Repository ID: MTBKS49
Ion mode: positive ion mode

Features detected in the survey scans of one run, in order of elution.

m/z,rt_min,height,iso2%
726.445,12.95,6.8e1,-
899.407,12.95,3.8e1,-
133.973,12.95,3.4e1,-
623.280,12.95,4.8e1,-
647.420,12.95,4.2e1,-
846.461,12.95,3.8e1,-
899.395,12.95,3.7e1,-
353.262,12.96,5.8e1,-
628.432,12.96,5.6e1,-
811.348,12.96,4.3e1,-
297.077,12.96,4.1e1,-
383.164,12.97,8.5e1,-
834.470,12.97,5.6e1,-
838.518,12.97,4.9e1,-
740.449,12.97,4.5e1,-
909.429,12.97,4.1e1,-
691.415,12.97,4.0e1,-
547.365,12.98,5.9e1,-
815.446,12.98,3.9e1,-
845.451,12.99,6.2e1,-
434.198,12.99,5.9e1,-
852.545,12.99,4.4e1,-
732.401,12.99,4.2e1,-
658.289,13.00,1.1e2,-
483.253,13.00,5.2e1,-
758.467,13.00,3.9e1,-
649.413,13.00,3.7e1,-
615.412,13.01,9.2e1,-
515.337,13.01,5.0e1,-
647.407,13.01,4.0e1,-
511.289,13.01,9.1e1,-
433.696,13.01,6.8e1,-
631.415,13.01,6.7e1,-
838.534,13.01,3.8e1,-
632.407,13.02,3.9e1,-
817.481,13.02,3.6e1,-
435.208,13.02,3.5e1,-
503.343,13.03,4.1e1,-
628.438,13.04,6.2e1,-
831.476,13.04,5.2e1,-
598.415,13.04,3.9e1,-
673.286,13.05,9.4e1,-
590.422,13.05,3.7e1,-
186.980,13.06,6.0e1,-
659.277,13.06,4.4e1,-
349.131,13.06,4.3e1,-
142.988,13.06,3.9e1,-
826.490,13.06,4.7e1,-
705.289,13.06,4.6e1,-
691.292,13.07,4.4e1,-
527.240,13.08,3.8e1,-
597.402,13.09,7.2e1,-
631.407,13.09,5.8e1,-
141.981,13.09,4.1e1,-
629.264,13.09,3.7e1,-
828.502,13.10,5.7e1,-
690.294,13.10,4.3e1,-
659.393,13.10,4.3e1,-
615.409,13.11,7.9e1,-
641.297,13.11,7.3e1,-
515.336,13.11,7.1e1,-
674.296,13.11,5.5e1,-
139.988,13.12,6.3e1,-
863.439,13.12,4.6e1,-
547.360,13.12,8.9e1,-
659.296,13.12,5.8e1,-
677.394,13.12,4.2e1,-
501.347,13.12,3.4e1,-
655.286,13.13,1.1e2,-
842.517,13.13,9.4e1,-
629.255,13.13,3.6e1,-
637.261,13.13,3.5e1,-
243.883,13.14,1.2e2,-
441.214,13.14,7.1e1,-
599.419,13.14,4.6e1,-
442.214,13.14,4.3e1,-
629.437,13.15,8.5e1,-
627.447,13.15,7.3e1,-
383.157,13.15,5.5e1,-
391.276,13.15,3.8e1,-
847.483,13.16,1.1e2,-
543.255,13.16,9.5e1,-
547.363,13.16,9.3e1,-
842.529,13.17,9.5e1,-
655.451,13.17,6.3e1,-
843.521,13.17,5.5e1,-
643.441,13.17,5.1e1,-
623.429,13.17,7.5e1,-
731.403,13.17,4.3e1,-
142.987,13.17,3.5e1,-
848.491,13.18,6.8e1,-
430.202,13.19,7.9e1,-
789.464,13.19,5.4e1,-
544.248,13.19,5.1e1,-
825.487,13.19,5.1e1,-
530.368,13.19,4.5e1,-
613.403,13.20,7.6e1,-
431.197,13.20,6.0e1,-
234.098,13.20,5.5e1,-
707.289,13.20,5.1e1,-
335.149,13.20,3.6e1,-
803.503,13.21,4.4e1,-
673.463,13.22,6.5e1,-
675.285,13.22,4.6e1,-
803.485,13.22,4.5e1,-
455.216,13.23,3.9e1,-
621.274,13.23,1.2e2,-
140.992,13.23,8.7e1,-
245.878,13.23,5.0e1,-
630.436,13.23,4.8e1,-
654.275,13.23,4.7e1,-
631.411,13.24,5.5e1,-
655.448,13.24,5.2e1,-
441.717,13.24,4.1e1,-
530.357,13.24,3.8e1,-
706.292,13.25,4.4e1,-
629.260,13.25,3.7e1,-
672.274,13.26,7.3e1,-
831.485,13.26,4.1e1,-
628.440,13.26,3.9e1,-
721.279,13.26,3.5e1,-
622.280,13.27,6.3e1,-
432.699,13.27,4.7e1,-
637.266,13.28,1.1e2,-
111.519,13.28,6.2e1,-
113.015,13.28,3.9e1,-
529.363,13.28,8.2e1,-
515.333,13.28,4.5e1,-
675.293,13.28,4.4e1,-
688.270,13.28,4.0e1,-
621.268,13.29,9.6e1,-
375.257,13.29,3.8e1,-
643.433,13.29,3.6e1,-
621.275,13.30,1.0e2,-
182.961,13.31,1.2e2,-
392.270,13.31,6.3e1,-
645.429,13.31,5.9e1,-
223.986,13.31,3.8e1,-
649.412,13.31,3.7e1,-
706.279,13.32,3.7e1,-
243.883,13.33,9.7e1,-
544.255,13.34,4.9e1,-
133.975,13.34,3.6e1,-
843.505,13.34,5.0e1,-
721.275,13.35,4.6e1,-
634.423,13.35,4.2e1,-
139.987,13.36,6.4e1,-
656.457,13.36,3.8e1,-
547.367,13.37,6.9e1,-
659.292,13.37,6.2e1,-
705.281,13.38,8.4e1,-
543.762,13.38,4.3e1,-
812.497,13.38,3.7e1,-
789.485,13.39,5.5e1,-
631.404,13.39,5.1e1,-
433.198,13.39,4.7e1,-
617.416,13.39,6.1e1,-
354.272,13.39,5.6e1,-
688.275,13.39,3.9e1,-
731.384,13.39,3.7e1,-
674.289,13.40,8.4e1,-
690.293,13.40,7.5e1,-
726.444,13.40,3.6e1,-
543.756,13.41,5.5e1,-
543.263,13.42,7.2e1,-
381.152,13.42,4.5e1,-
673.465,13.42,4.4e1,-
829.475,13.43,5.3e1,-
102.129,13.43,4.0e1,-
703.262,13.43,3.7e1,-
879.477,13.43,3.6e1,-
895.438,13.44,9.4e1,-
621.269,13.44,8.6e1,-
831.479,13.44,5.0e1,-
354.267,13.44,4.6e1,-
707.283,13.44,3.8e1,-
870.559,13.45,8.8e1,-
940.584,13.45,4.7e1,-
393.278,13.45,4.6e1,-
659.444,13.45,1.3e2,-
895.429,13.45,9.9e1,62
672.279,13.45,8.5e1,-
622.282,13.45,5.0e1,-
647.426,13.45,4.9e1,79
630.438,13.45,4.7e1,-
705.281,13.46,9.7e1,-
660.456,13.46,6.3e1,-
867.465,13.46,5.1e1,-
889.950,13.46,3.6e1,-
858.538,13.48,6.7e1,-
752.509,13.48,3.7e1,-
614.419,13.49,1.2e2,-
245.880,13.49,4.4e1,-
985.434,13.49,4.1e1,-
883.491,13.49,3.9e1,-
995.365,13.49,3.8e1,-
866.493,13.49,3.8e1,-
471.206,13.50,1.5e2,-
671.273,13.50,1.3e2,-
687.269,13.50,7.6e1,-
